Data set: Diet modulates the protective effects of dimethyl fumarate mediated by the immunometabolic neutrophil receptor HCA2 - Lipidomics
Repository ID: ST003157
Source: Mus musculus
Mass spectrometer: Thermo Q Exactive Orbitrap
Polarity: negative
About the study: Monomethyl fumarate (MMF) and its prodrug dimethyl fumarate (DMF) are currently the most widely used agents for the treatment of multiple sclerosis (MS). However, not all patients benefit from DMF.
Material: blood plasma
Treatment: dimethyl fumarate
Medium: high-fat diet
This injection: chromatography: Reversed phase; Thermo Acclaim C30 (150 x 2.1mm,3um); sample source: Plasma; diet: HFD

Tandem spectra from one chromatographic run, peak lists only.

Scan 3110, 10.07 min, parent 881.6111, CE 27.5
83.985 105; 91.975 386; 112.987 999; 119.028 89; 149.946 99;
155.942 106; 305.249 339; 306.252 333; 307.264 196; 360.028 101;
476.303 100; 492.835 113

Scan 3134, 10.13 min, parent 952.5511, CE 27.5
91.977 353; 112.987 999; 127.994 67; 248.095 68; 264.781 82;
428.311 97; 548.697 102

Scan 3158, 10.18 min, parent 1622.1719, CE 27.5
124.565 156; 155.863 181; 255.233 482; 300.022 229; 303.234 999;
306.199 212; 330.433 198; 331.263 823; 420.647 252; 650.538 300;
668.377 278

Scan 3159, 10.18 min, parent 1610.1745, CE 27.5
113.675 174; 122.097 150; 125.302 142; 128.620 136; 132.161 148;
133.526 130; 149.328 183; 149.691 144; 183.856 180; 237.941 188;
262.357 240; 264.667 199; 279.233 999; 303.233 673; 427.336 237;
545.465 281; 984.119 330; 1545.332 356

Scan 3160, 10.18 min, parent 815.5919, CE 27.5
56.908 238; 67.069 266; 79.895 255; 91.973 999; 177.052 290;
303.233 654; 304.236 994; 305.240 798; 446.075 347; 524.617 324;
555.734 326; 586.129 285

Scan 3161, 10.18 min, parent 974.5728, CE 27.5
72.057 76; 91.976 431; 112.987 999; 197.105 85; 243.094 88;
291.105 85; 355.815 85; 718.916 92

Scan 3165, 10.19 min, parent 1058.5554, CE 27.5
91.977 140; 107.944 87; 112.987 999; 389.475 99

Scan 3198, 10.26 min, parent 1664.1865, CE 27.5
116.472 213; 119.203 205; 133.451 215; 185.294 234; 255.232 471;
331.265 999; 332.267 524; 347.520 307; 431.964 338; 462.513 327;
587.245 370; 662.076 346

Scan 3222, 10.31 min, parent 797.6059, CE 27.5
72.990 74; 88.017 64; 91.972 177; 91.978 160; 117.867 80;
241.144 84; 241.218 336; 265.022 79; 288.293 999

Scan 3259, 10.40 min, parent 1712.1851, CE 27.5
124.123 61; 135.579 60; 143.879 70; 150.912 74; 159.788 91;
168.044 108; 283.239 237; 283.268 782; 284.270 173; 327.233 999;
328.236 161; 449.845 115; 493.844 122; 508.339 294; 520.549 110;
563.085 125; 613.909 131; 818.575 401; 819.578 221

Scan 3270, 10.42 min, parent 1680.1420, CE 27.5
123.893 327; 127.356 403; 150.238 359; 173.165 482; 211.951 517;
561.558 627; 637.395 583; 711.813 703; 751.791 674; 1072.166 999

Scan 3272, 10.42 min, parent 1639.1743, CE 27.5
138.181 81; 162.730 103; 224.071 122; 241.104 117; 246.541 132;
255.234 361; 281.249 999; 282.252 441; 283.265 345; 327.234 482;
328.236 293; 407.757 152; 508.338 154; 745.560 290; 819.579 340;
838.889 177; 886.316 217

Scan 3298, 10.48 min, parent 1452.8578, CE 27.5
158.047 197; 302.145 191; 306.084 890; 496.455 198; 999.873 230;
1063.455 244; 1145.765 256; 1452.856 999

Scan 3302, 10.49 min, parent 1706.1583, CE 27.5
145.392 520; 146.023 546; 152.654 633; 259.646 633; 268.922 669;
281.247 689; 319.501 627; 450.532 713; 666.266 999; 732.915 738;
773.380 853; 822.930 882; 984.381 944

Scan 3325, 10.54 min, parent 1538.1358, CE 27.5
139.129 32; 168.045 28; 204.412 25; 213.757 25; 255.233 999;
281.249 638; 286.005 29; 309.836 28; 362.455 26; 480.311 75;
718.538 213; 744.558 168

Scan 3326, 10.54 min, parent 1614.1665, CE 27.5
225.237 146; 255.233 509; 273.560 163; 281.249 999; 283.263 406;
303.233 703; 304.238 278; 331.266 198; 344.905 157; 744.561 346;
779.480 209; 794.577 460; 795.572 392; 1402.847 221; 1455.069 216

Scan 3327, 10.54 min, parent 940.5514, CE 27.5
85.933 64; 88.016 65; 91.972 186; 91.978 443; 112.987 999;
308.828 76; 403.181 88; 440.983 79

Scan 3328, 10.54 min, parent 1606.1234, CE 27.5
112.473 307; 112.986 999; 122.286 339; 126.797 344; 144.317 414;
152.939 341; 184.222 447; 221.629 457; 224.748 526; 233.922 456;
474.526 608; 500.549 589; 530.235 658; 1014.674 638; 1472.283 804

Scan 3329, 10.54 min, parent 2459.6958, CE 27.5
234.077 448; 238.337 426; 243.873 483; 252.523 451; 256.376 431;
266.932 423; 281.203 475; 281.250 999; 432.982 581; 550.038 612;
608.419 611; 723.915 692; 1049.598 743

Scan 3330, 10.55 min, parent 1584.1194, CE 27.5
167.964 107; 177.165 109; 283.264 336; 288.376 136; 303.234 999;
320.195 125; 824.539 282; 919.895 176; 1047.260 172; 1325.758 216

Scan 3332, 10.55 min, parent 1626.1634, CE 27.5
123.051 261; 135.932 283; 143.988 256; 162.415 329; 186.631 291;
205.743 310; 212.203 359; 212.444 324; 218.873 355; 255.233 510;
269.250 378; 281.248 999; 329.249 632; 418.209 395; 418.333 443;
1067.210 609

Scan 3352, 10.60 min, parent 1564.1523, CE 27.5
255.233 325; 281.249 999; 480.310 56; 744.556 362

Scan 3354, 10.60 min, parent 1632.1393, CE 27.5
112.987 999; 115.329 30; 116.161 33; 138.369 35; 148.080 37;
165.802 48; 190.946 42; 255.234 102; 281.249 492; 282.253 89;
329.695 51; 332.480 67; 446.288 66; 472.501 63; 576.564 67;
685.362 67; 739.434 65; 744.558 114; 745.567 105; 746.366 66;
748.398 68; 933.487 77; 1040.315 82

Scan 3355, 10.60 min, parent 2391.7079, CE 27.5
220.941 130; 255.233 404; 279.001 112; 279.043 108; 281.249 999;
415.063 118; 475.098 126; 744.554 497; 852.237 162; 2020.633 159

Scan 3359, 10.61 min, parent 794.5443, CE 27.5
91.972 199; 91.979 132; 92.988 24; 110.005 25; 112.133 27;
151.172 25; 168.044 34; 255.233 347; 281.249 999; 283.264 110;
303.232 176; 304.020 28; 472.111 34; 480.311 51; 597.000 35;
744.551 66; 791.511 35

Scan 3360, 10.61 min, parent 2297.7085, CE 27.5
181.963 143; 212.077 145; 255.233 966; 281.249 999; 282.252 242;
300.931 195; 410.733 213; 597.588 198; 718.546 298; 744.556 628;
846.663 248; 983.621 203; 2023.178 357

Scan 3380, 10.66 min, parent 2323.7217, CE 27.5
255.233 317; 281.249 999; 282.252 72; 480.307 79; 744.556 464;
745.558 86

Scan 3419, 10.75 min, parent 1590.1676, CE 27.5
191.027 22; 232.612 26; 255.234 162; 261.290 27; 279.233 60;
281.217 59; 281.249 999; 304.241 27; 307.267 34; 330.923 25;
480.311 34; 744.561 168; 770.572 173

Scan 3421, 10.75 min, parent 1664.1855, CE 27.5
168.044 26; 224.070 24; 259.243 69; 283.264 437; 284.268 84;
303.233 999; 304.236 246; 508.341 97; 509.347 33; 794.571 232;
795.575 179

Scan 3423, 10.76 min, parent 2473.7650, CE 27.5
259.243 63; 283.264 420; 284.267 29; 303.233 999; 304.236 77;
508.339 120; 794.572 445; 794.715 30; 795.572 90; 797.383 20;
1171.062 21

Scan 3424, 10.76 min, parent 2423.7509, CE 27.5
198.165 23; 255.234 182; 259.243 72; 281.249 568; 282.253 49;
283.264 408; 284.265 34; 290.850 28; 303.233 999; 304.236 69;
322.100 28; 350.918 30; 387.162 28; 508.338 136; 515.778 33;
578.826 41; 744.554 222; 745.565 65; 794.570 437; 795.579 122;
825.209 34; 1031.530 36; 1860.143 41; 2395.083 44

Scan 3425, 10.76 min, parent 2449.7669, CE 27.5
168.043 32; 186.673 32; 259.244 45; 279.234 93; 281.249 657;
281.277 51; 283.265 436; 303.233 999; 304.239 100; 432.389 45;
508.342 134; 770.569 280; 794.571 334; 795.578 131; 1048.484 59;
1120.189 63; 1192.083 52; 1302.526 64; 1545.865 68; 1613.914 62;
2021.145 61

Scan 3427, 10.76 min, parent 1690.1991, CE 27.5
166.828 59; 168.044 58; 198.103 69; 283.264 293; 303.233 999;
309.279 196; 508.345 118; 538.507 95; 564.559 98; 794.571 216;
820.586 137; 871.574 103; 1332.027 134; 1457.955 118; 1495.070 126

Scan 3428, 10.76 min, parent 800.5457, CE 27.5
91.972 100; 91.978 152; 198.018 21; 279.233 999; 283.264 325;
307.227 23; 538.310 24

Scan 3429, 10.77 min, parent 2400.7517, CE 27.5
249.319 130; 255.234 183; 269.536 140; 281.248 999; 303.233 412;
744.558 282; 770.570 228; 794.570 285; 1818.669 224

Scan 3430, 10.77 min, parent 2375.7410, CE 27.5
224.668 186; 255.234 315; 281.248 999; 291.870 183; 303.233 368;
380.183 190; 617.232 222; 691.292 228; 744.557 345; 954.940 240;
1112.097 241; 1222.425 253

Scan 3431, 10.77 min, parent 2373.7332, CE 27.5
169.317 443; 196.702 451; 222.789 409; 224.659 470; 281.249 999;
293.307 438; 304.219 540; 716.289 638; 764.836 721; 873.546 699;
1371.270 867; 1737.588 862; 1999.840 792

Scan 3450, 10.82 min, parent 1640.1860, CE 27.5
168.044 49; 224.071 39; 243.082 20; 252.378 23; 255.233 84;
259.244 68; 279.233 168; 280.237 37; 281.249 999; 282.252 187;
283.265 475; 284.268 98; 303.233 872; 304.237 230; 307.265 207;
308.269 35; 309.026 22; 506.323 35; 508.341 91; 509.344 41;
770.572 233; 771.574 241; 794.576 213; 795.578 176; 1064.771 31;
1249.650 33

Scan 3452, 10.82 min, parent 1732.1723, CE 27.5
127.240 103; 127.681 96; 130.051 83; 130.963 105; 149.255 135;
283.266 365; 303.232 999; 304.237 202; 331.387 161; 381.019 166;
412.792 181; 426.700 163; 511.093 170; 1418.082 224

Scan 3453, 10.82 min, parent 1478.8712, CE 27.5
158.047 254; 186.042 161; 306.084 999; 389.898 108; 479.380 118;
510.212 147; 531.832 107; 740.321 147; 968.697 135; 1171.769 248;
1412.525 132; 1478.878 737

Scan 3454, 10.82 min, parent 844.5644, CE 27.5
59.014 31; 75.074 31; 91.971 61; 91.978 227; 179.894 34;
259.243 49; 279.232 40; 281.248 188; 283.265 492; 303.233 999;
306.254 34; 307.264 69; 348.891 32; 508.340 106; 642.697 36;
688.833 36; 794.568 54

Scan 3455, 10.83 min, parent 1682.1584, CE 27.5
119.964 428; 137.156 453; 144.114 467; 147.676 517; 154.055 472;
178.321 574; 193.091 537; 248.834 596; 382.357 734; 501.158 739;
582.458 878; 1271.958 954; 1547.463 999

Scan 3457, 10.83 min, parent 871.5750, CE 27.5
61.988 999; 91.971 164; 91.978 285; 100.972 81; 183.104 94;
206.107 90; 241.014 120; 283.265 102; 303.233 497; 304.236 88;
405.278 158; 871.577 220

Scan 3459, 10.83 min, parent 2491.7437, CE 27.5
175.669 534; 186.047 636; 207.025 596; 310.285 630; 367.186 674;
591.753 999; 592.959 974; 725.594 834; 944.731 896; 1191.802 931

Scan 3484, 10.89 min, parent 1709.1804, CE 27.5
134.650 540; 188.923 687; 218.838 765; 230.477 941; 261.554 736;
324.421 756; 488.040 990; 506.626 964; 590.720 999

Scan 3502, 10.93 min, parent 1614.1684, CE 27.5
125.335 56; 217.073 58; 253.696 68; 255.234 384; 281.249 963;
282.252 188; 283.264 493; 284.268 90; 303.234 999; 304.237 219;
480.314 80; 508.344 103; 744.558 228; 745.559 189; 794.571 245;
795.574 245; 1303.129 100

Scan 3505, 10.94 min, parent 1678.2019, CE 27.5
142.958 200; 145.470 175; 229.917 266; 263.883 262; 265.780 234;
283.262 381; 303.232 999; 486.230 355; 578.293 361; 767.339 369;
906.044 370; 998.898 353

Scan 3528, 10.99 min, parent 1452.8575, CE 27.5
101.025 185; 104.046 110; 158.047 198; 219.918 120; 262.091 135;
306.084 999; 306.829 145; 351.221 143; 365.790 117; 942.692 166;
1145.777 264; 1452.853 769

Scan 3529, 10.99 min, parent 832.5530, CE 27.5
65.914 71; 91.971 199; 91.978 584; 255.233 269; 256.237 138;
279.233 839; 280.236 999; 281.247 809; 282.252 575; 283.240 219;
283.265 261; 284.268 487; 285.272 168; 307.264 334; 308.267 360;
309.272 152; 327.233 711; 372.993 94; 522.318 98; 535.847 86;
772.570 219

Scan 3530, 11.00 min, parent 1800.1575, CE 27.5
128.856 408; 136.444 422; 139.116 412; 183.038 512; 261.626 595;
284.959 709; 286.771 662; 441.874 761; 472.321 774; 497.875 693;
1503.786 999

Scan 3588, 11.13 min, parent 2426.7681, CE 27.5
168.044 38; 208.477 39; 211.677 39; 279.233 999; 280.237 99;
283.265 620; 303.232 392; 343.049 49; 348.023 55; 372.361 48;
508.343 177; 639.460 55; 770.574 506; 793.622 99; 794.575 214;
1006.486 77; 1817.829 76; 2057.808 83; 2106.005 76
